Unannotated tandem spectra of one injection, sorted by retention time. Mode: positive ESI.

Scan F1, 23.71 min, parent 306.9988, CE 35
strong (>30%): 265.9182

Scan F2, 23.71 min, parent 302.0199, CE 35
strong (>30%): 260.7772
medium (5-30%): 278.7455

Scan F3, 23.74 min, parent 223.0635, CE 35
strong (>30%): 207.0938
medium (5-30%): 208.0809 209.0564 182.9902

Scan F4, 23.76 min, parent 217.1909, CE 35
strong (>30%): 172.1412
weak (<5%): 176.0401 199.2037

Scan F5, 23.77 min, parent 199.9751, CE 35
strong (>30%): 158.9725
medium (5-30%): 74.0950

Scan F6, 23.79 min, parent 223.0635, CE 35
strong (>30%): 207.0741
medium (5-30%): 208.1091 209.0580 183.0491

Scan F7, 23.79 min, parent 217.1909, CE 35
strong (>30%): 172.1148
weak (<5%): 199.1775 176.0755

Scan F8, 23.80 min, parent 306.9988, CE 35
strong (>30%): 265.9160
weak (<5%): 289.1199

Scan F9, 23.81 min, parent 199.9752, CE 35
strong (>30%): 158.9549

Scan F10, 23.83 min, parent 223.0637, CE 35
strong (>30%): 207.0877
medium (5-30%): 208.1704 209.0678 183.0298

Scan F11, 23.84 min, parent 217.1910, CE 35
strong (>30%): 172.1527
weak (<5%): 176.0969 199.1383

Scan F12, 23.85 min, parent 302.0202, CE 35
strong (>30%): 260.8607

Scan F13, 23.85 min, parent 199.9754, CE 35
strong (>30%): 158.9934
weak (<5%): 176.9958

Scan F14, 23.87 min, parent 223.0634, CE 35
strong (>30%): 207.0294
medium (5-30%): 208.0807 209.1198 183.0279

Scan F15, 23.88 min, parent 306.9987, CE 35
strong (>30%): 265.9001
weak (<5%): 289.1168

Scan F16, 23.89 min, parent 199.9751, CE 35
strong (>30%): 158.9821
medium (5-30%): 74.0632

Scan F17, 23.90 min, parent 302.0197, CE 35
strong (>30%): 260.7778
medium (5-30%): 278.8604

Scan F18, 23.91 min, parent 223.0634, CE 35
strong (>30%): 207.1239
medium (5-30%): 208.1262 209.0702 182.9740

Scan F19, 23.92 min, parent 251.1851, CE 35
strong (>30%): 235.0125
medium (5-30%): 175.1253 117.1218 233.1429 210.1135
weak (<5%): 193.1314 135.0915 205.1117

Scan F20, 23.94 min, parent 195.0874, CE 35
strong (>30%): 154.9491 139.1621 138.1002
medium (5-30%): 178.0791 179.1507
weak (<5%): 152.1155

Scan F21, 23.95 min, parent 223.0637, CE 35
strong (>30%): 207.1030
medium (5-30%): 208.0925 209.0514 183.0788

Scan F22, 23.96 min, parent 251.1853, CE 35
strong (>30%): 234.9786
medium (5-30%): 117.0000 174.9923 233.1717 210.1461
weak (<5%): 193.1824 205.0751 134.9875 209.1433

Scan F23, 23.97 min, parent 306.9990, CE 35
strong (>30%): 265.8864

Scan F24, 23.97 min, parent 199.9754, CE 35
strong (>30%): 158.9663
medium (5-30%): 74.0802

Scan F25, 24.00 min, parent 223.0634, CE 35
strong (>30%): 207.0734
medium (5-30%): 208.0937 209.0475 182.9761

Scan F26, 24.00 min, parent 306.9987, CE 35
strong (>30%): 265.8770
weak (<5%): 283.1630 283.8246 289.1127

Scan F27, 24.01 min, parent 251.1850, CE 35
strong (>30%): 234.9871
medium (5-30%): 174.9523 233.2001 210.0250 193.2303
weak (<5%): 135.1313 205.1273

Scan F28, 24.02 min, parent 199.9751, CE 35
strong (>30%): 159.0733
medium (5-30%): 74.1409
weak (<5%): 100.1586

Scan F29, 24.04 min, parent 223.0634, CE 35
strong (>30%): 207.1142
medium (5-30%): 208.0950 209.0726 182.9946

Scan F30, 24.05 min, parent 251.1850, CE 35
strong (>30%): 234.9780
medium (5-30%): 117.0536 175.0533 233.1872 210.0601 193.1978
weak (<5%): 205.1910 135.0853

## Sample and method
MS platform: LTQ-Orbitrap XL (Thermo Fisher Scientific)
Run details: blank or medium control
Title: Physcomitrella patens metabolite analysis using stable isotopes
